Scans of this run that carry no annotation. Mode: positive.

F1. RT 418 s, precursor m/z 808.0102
806.0214:2
805.9956:2
788.6135:26
787.6068:100
786.6021:87
749.5099:65
652.5336:3
625.5182:44
603.5464:6
603.5212:5
185.0750:6
184.0726:59
146.9812:5

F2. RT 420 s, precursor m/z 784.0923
185.0750:4
184.0725:100
124.9973:3

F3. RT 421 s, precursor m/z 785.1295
783.5642:6
783.1114:2
782.5677:4
761.5689:5
760.6035:3
760.5840:4
760.5627:2
185.0763:7
184.0729:100
124.9991:3

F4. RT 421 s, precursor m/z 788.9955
786.0942:10
186.0780:23
185.0762:48
184.0733:100
125.0000:6
86.0974:3

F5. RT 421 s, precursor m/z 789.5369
787.0967:7
187.0809:4
186.0777:31
185.0762:44
184.0735:100

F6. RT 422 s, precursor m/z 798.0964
798.0923:18
788.6046:4
787.6033:83
786.6011:100
750.5125:11
749.5084:12
626.5212:6
625.5242:11
603.5340:3
502.3236:2
185.0754:5
184.0736:50

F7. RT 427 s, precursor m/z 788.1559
785.0967:3
185.0762:18
184.0732:100
124.9997:4

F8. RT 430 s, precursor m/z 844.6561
844.6492:41
786.6052:100
184.0735:11

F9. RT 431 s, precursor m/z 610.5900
610.5883:100
593.5062:4
575.4947:13
574.4937:1
552.5344:1
534.5234:4
339.2774:1
338.2773:4
337.2678:1
313.2593:2
312.2628:3
311.2612:2
264.2681:1
59.0620:16

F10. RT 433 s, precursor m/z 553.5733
535.5287:100
517.5186:14
505.5157:4
283.2824:8
282.2789:7
265.2722:48
264.2686:46
253.2704:5
252.2687:4

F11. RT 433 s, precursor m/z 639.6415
639.6393:100
622.3015:26
552.5329:4
534.5290:22
510.1764:12
264.2661:3
88.1117:27

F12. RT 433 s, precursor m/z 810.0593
808.0292:3
808.0032:2
807.9799:2
786.5865:4
751.5137:3
750.5154:17
626.5228:13
625.5186:3
604.5386:3
184.0722:100
124.9995:2

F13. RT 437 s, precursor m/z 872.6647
872.6584:100
814.6246:27
813.6256:3
785.6504:1
557.3820:1
439.2710:3
421.2598:1
417.3708:1
403.2467:1
185.0762:1
184.0729:10

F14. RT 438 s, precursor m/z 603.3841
603.3754:100
279.1140:23
263.2504:22

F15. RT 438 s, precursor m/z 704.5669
704.5657:100
563.5403:59
185.0758:2
184.0727:11

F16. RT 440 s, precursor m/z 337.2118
337.2151:37
279.1009:4
59.0620:100

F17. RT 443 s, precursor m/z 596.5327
579.5027:13
561.4905:100
533.4557:4
339.2882:15
337.2856:7
337.2698:15
325.2733:6
323.2643:2
313.2737:5
311.2548:6
299.2582:25
297.2592:2
297.2364:3
263.2385:5

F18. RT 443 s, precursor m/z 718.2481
579.5521:17
579.5334:6
577.5385:6
577.5281:31
559.5934:11
184.0720:100
86.1013:2

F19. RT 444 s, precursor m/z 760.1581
741.6360:3
185.0742:4
184.0732:100
124.9995:3

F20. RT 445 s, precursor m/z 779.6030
777.1414:3
761.5703:4
744.6187:4
721.5641:4
638.5602:68
637.5527:8
511.3000:8
510.3012:4
419.3060:5
418.3113:4
393.2952:37
392.2921:43
388.2935:100
387.2911:86
362.2760:6
361.2729:9
308.2992:4
191.0697:4

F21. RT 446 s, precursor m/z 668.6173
668.6152:100
311.2941:11
283.2635:10

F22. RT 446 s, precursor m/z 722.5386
581.5409:100
580.5320:20
579.5342:11

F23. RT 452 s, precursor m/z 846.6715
846.6598:40
788.6177:100
184.0730:11

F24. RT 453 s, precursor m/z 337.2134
337.2126:57
279.0971:7
59.0623:100

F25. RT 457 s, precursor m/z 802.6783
802.6676:100
784.6662:1
744.5988:1
640.6252:2
622.6102:1
186.0766:2
185.0752:3
184.0731:17
139.1237:1

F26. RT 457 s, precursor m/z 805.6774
805.6792:100
803.1209:2
776.1097:1
747.5814:1
746.5781:1
746.5113:2
746.4745:2
745.4706:1
664.5694:1
622.6138:1
622.4868:3
415.2621:1
184.0729:16
143.1537:6
143.1165:1

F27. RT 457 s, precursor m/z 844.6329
844.6307:100
786.6040:49
785.5471:15
784.5798:2
682.6359:2
661.5719:2
661.5420:2
184.0723:4

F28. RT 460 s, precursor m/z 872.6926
814.6365:100
813.5810:3
184.0730:12

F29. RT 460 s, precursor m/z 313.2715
313.2759:100
295.2196:2
281.2401:2
277.2553:1
239.0594:4
205.0874:20
165.1734:2
149.0227:54
139.1108:1
125.1313:1
121.0312:4
109.1041:4
91.0541:41
81.0703:2
65.0373:1
57.0711:2

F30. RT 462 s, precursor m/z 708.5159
673.5772:3
673.5278:2
667.2736:2
667.2541:9
663.4584:100
607.3931:48
605.4434:4
551.3287:30
495.2740:15
495.2500:3
439.2017:3
184.0706:3
88.1129:3

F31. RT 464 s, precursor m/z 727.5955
710.4940:6
709.6031:8
686.4409:100
685.4522:6
685.4286:4
668.5040:9
667.4521:3
642.5264:7
642.4985:21
612.5514:6
607.4476:3
586.5262:3
544.4948:10
449.3672:4
440.4053:4
429.3739:2
184.0791:3
59.0621:15

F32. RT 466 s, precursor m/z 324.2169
324.2217:100
289.1618:13
279.1584:42
205.0834:17
149.0217:46
127.0685:2
101.0638:3

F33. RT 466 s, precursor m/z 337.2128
337.2147:55
279.0958:8
59.0628:100

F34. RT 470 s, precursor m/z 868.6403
838.6472:3
838.6249:5
835.6882:3
812.6177:25
810.6065:100
809.5478:3
184.0722:15

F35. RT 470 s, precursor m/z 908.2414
908.2425:100
850.6796:1
850.6345:1
849.6599:1
849.6257:1
521.1101:2
519.1588:1
519.1317:1
503.1027:1
445.1198:10
429.0877:9
371.1009:18
355.0684:13
341.0179:4
297.0865:2
281.0522:4
267.0091:1
223.0663:1

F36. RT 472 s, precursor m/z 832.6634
832.6590:100
803.1304:2
787.6710:1
774.6379:49
773.5139:8
691.5930:2
649.5161:6
612.6124:2
184.0726:9

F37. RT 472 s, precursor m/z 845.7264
845.7189:29
787.6709:100
787.5890:3
184.0726:14

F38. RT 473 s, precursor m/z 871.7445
871.7346:23
813.6852:100
184.0724:12

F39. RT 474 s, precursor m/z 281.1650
281.1663:25
207.0912:19
206.0876:8
205.0856:4
151.0279:100
150.0260:83
149.0225:58
123.0345:3
122.0314:3
121.0285:3

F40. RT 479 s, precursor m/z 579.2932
579.2931:20
301.1411:100

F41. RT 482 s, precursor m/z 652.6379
652.6330:100
635.5422:3
634.6059:3
617.5527:6
576.5623:2
547.4756:18
519.4428:8
491.4052:3
463.3802:3
435.3522:9
407.3154:13
381.3026:4
379.2829:6
355.3330:2
355.2870:25
353.2768:3
337.2720:6
59.0621:8

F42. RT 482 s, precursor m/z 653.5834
651.4948:14
635.5944:19
618.5508:21
577.5784:11
576.5656:19
576.5165:10
548.4730:51
547.4872:13
520.4399:13
436.3512:17
408.3169:16
407.3148:13
379.2866:17
356.3335:10
356.2855:36
355.2892:34
338.2822:11
59.0621:100

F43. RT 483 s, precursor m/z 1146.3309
1146.3320:100
1142.6772:1
1111.3035:11
1095.2529:1
873.1822:1
835.6608:1
651.1430:1
519.1418:1
503.1096:3
445.1234:8
429.0914:9
415.0360:1
371.1017:10
369.1175:1
355.0699:10
341.0209:2
281.0523:3
221.0839:1

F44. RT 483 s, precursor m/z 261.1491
202.0970:9
201.0970:28
160.0335:25
160.0000:33
159.0315:33
158.9937:25
141.0003:100
140.0052:31
134.1031:23
99.9770:49
98.9735:97

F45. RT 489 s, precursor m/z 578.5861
578.5830:100
561.5988:1
560.5780:23
443.2668:1
312.3265:7
301.1452:2
284.2911:3
266.2834:20

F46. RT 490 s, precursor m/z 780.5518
780.5544:100
778.1803:1
778.0644:1
745.6367:2
721.4810:12
618.6193:2
602.6303:1
602.6082:1
600.5994:3
597.4904:7
588.5992:1
575.5051:3
444.3394:1
282.2790:1
264.2698:8
252.2680:1
184.0742:1
146.9814:1

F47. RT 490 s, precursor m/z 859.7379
859.7300:29
801.6870:100
184.0726:14

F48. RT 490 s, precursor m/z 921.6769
921.6846:30
861.5797:2
839.6376:5
823.7056:3
823.6696:7
764.6103:3
643.5273:100
642.5948:3
301.1390:9

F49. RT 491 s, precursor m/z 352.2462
352.2458:49
279.0853:9
223.1064:3
149.0221:3
121.0890:3
86.0991:4
74.0975:100
59.0611:2

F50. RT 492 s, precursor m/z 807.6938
807.6905:100
805.1115:1
790.5682:1
748.6207:14
748.5631:3
748.5014:4
747.4908:1
696.3165:1
624.6216:4
624.5750:3
624.5012:3
618.6177:1
600.6081:1
184.0726:3
146.9799:1

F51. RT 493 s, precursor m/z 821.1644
821.1625:100
819.0397:1
818.5786:2
791.6429:2
791.6176:5
763.6399:2
762.6196:2
762.5965:3
762.5581:3
761.6029:1
618.6356:2
618.6032:2
601.6216:4
600.6075:1
184.0707:2

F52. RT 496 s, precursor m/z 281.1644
281.1648:27
207.0932:19
206.0904:10
205.0831:4
151.0282:100
150.0271:75
149.0227:53
123.0350:3
122.0290:5
121.0278:4

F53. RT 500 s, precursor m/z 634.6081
634.6118:34
616.6038:100
598.5916:8
586.5875:3
280.2642:5
264.2684:3
262.2537:28
250.2513:6

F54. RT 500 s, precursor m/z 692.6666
692.6651:100
675.5917:1
674.6459:1
634.6246:1
616.6094:3
414.2717:22
413.2672:17
302.1465:5
301.1401:7
262.2493:1
59.0625:7

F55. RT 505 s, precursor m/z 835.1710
835.1729:100
833.6547:1
832.6161:1
832.5720:1
805.6407:4
805.1212:1
794.5953:1
794.5630:1
776.5959:3
633.6436:2
632.6340:3
615.6229:1
614.6219:2
519.3652:1
474.3726:1
392.3905:1
184.0708:1

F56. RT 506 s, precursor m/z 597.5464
597.5406:69
580.5534:6
579.5449:100
579.5228:67
341.3066:41
327.2943:10
313.2776:30
257.2515:6
113.1313:3
59.0581:13

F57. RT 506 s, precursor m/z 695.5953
695.5875:100
693.3692:1
635.4930:2
632.6186:5
618.6132:1
604.6182:1
580.5366:35
578.6930:1
407.2698:1
370.3452:1
369.3446:3
323.2291:3
309.2151:1
59.0624:11

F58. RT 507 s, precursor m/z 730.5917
730.6021:100
713.5412:4
645.6303:4
645.5927:1
645.5335:2
625.5092:2
597.4849:6
589.5455:3
571.4713:4
437.3764:7
435.3718:1
435.3384:6
433.3225:4
409.3232:1
339.2883:1
337.2777:4
184.0699:11
177.1094:2

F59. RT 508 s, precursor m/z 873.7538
873.7498:25
815.7007:100
814.5826:6
184.0731:11

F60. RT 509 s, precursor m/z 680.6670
680.6634:100
663.4550:30
607.3906:8
604.6049:5
603.5367:2
575.5061:15
551.3286:5
547.4694:12
519.4401:4
495.2659:4
491.4101:3
463.3793:5
435.3470:9
409.3325:6
407.3149:10
383.3156:19
381.3011:10
59.0626:16

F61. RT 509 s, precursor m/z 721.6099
719.2007:11
661.5087:32
648.6385:7
648.6180:12
630.6194:21
622.6177:28
604.6008:100
586.5903:11
580.5405:36
574.5887:5
405.3251:10
323.2251:7
321.2089:18
264.2679:23
236.2260:7
184.0805:11
74.0983:8
59.0614:57

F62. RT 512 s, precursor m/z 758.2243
758.2215:100
755.8033:1
741.1895:1
503.1053:13
429.0864:8
415.0352:5
355.0694:4
341.0171:6
326.9653:1
295.1014:1
281.0502:14
266.9980:1
221.0839:3
207.0310:1
184.0716:3
147.0651:1

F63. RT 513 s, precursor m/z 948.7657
948.7708:41
838.6922:3
837.6840:5
670.6102:100

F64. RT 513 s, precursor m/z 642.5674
625.5628:8
607.5630:100
606.5531:6
537.4836:22
523.4693:4
509.4478:8
495.4411:6
411.3580:5
397.3277:12
383.3162:18
369.3410:9
369.2992:31
355.2848:7
343.3114:6
342.3091:4
341.3015:9
340.2912:8
313.2735:17

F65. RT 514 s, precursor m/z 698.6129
698.6111:100
681.5834:2
680.6637:4
680.5894:2
663.5710:15
662.6547:4
369.3514:65
295.2347:3
295.2198:3
277.2196:2
259.2388:2
243.2017:2
175.1483:1
147.1147:2
135.1149:1

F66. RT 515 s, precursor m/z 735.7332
735.7265:100
718.6087:1
718.5419:1
648.6374:6
630.6245:10
618.6150:1
612.6055:1
339.2875:1
262.2522:1
184.0711:2
88.1127:16

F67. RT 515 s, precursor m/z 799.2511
799.2492:100
782.5804:1
781.5364:1
740.5901:1
740.5018:1
739.4613:1
670.5988:1
392.2780:3
391.2957:1
391.2729:4
279.1623:1
184.0724:8
149.0171:1
59.0624:4

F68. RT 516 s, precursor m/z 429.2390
429.2383:100
383.3397:1
324.9821:2
247.1641:2
205.1240:1
201.1275:1
177.0838:2
165.0906:18
149.0993:2
95.0869:1
88.1105:7
59.0661:2

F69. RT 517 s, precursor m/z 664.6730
664.6716:100
647.6735:2
647.5549:2
646.6411:19
629.5368:4
628.6339:1
608.3997:9
606.6191:1
552.3306:5
551.3201:1
496.2672:6
495.2693:3
440.2128:2
439.1985:1
280.2901:1
279.2975:1
278.2798:2
59.0624:9

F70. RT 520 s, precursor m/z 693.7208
693.7158:100
676.5878:14
658.5801:48
630.6359:10
630.6138:22
606.6229:7
415.2722:60
414.2688:94
413.2661:38
396.3480:6
395.3509:11
338.2788:11
337.2749:8
303.1469:10
302.1405:25
301.1414:23
262.2566:7
88.1124:25

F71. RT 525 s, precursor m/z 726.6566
726.6537:100
709.5956:3
708.6708:1
708.5735:1
691.5568:1
685.4353:7
667.4938:2
658.6160:2
621.6274:2
620.6374:1
543.5025:2
523.4755:13
495.4427:13
467.4103:3
413.2825:1
336.1235:1
88.1123:10
59.0622:1

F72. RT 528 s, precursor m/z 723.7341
723.7260:100
706.7142:3
706.5042:32
664.4759:4
663.4531:74
636.6290:7
618.6307:4
618.6008:4
607.3964:25
551.3267:13
495.2697:7
370.3545:4
369.3540:3
88.1125:17
59.0627:48

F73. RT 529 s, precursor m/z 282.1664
265.1862:4
265.1445:3
247.1440:9
237.1600:2
208.0962:15
207.0903:15
206.0875:7
205.0866:3
180.9764:10
152.0296:78
151.0277:100
150.0254:58
149.0237:31
134.1031:4
124.0369:3
123.0351:3
122.0325:3
121.0313:3

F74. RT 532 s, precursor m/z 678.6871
678.6859:100
672.6210:3
661.7086:1
661.6779:4
661.6418:2
661.4653:2
661.4424:5
660.6959:1
660.6603:9
660.6277:2
643.6577:2
643.5496:1
643.3735:2
642.6393:3
618.2142:1
580.5363:3
177.1158:1
59.0624:6

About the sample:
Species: Homo sapiens
Study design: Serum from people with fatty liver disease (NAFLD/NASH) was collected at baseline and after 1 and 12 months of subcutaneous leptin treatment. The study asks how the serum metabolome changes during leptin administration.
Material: serum
Treatment: subcutaneous leptin
Method: positive mode QTOF
Clinical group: fatty liver disease (NAFLD)
Time: baseline
Dataset: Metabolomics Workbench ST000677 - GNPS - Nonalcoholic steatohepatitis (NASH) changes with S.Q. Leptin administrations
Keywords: Metabolomics Workbench, ST000677, MS analysis
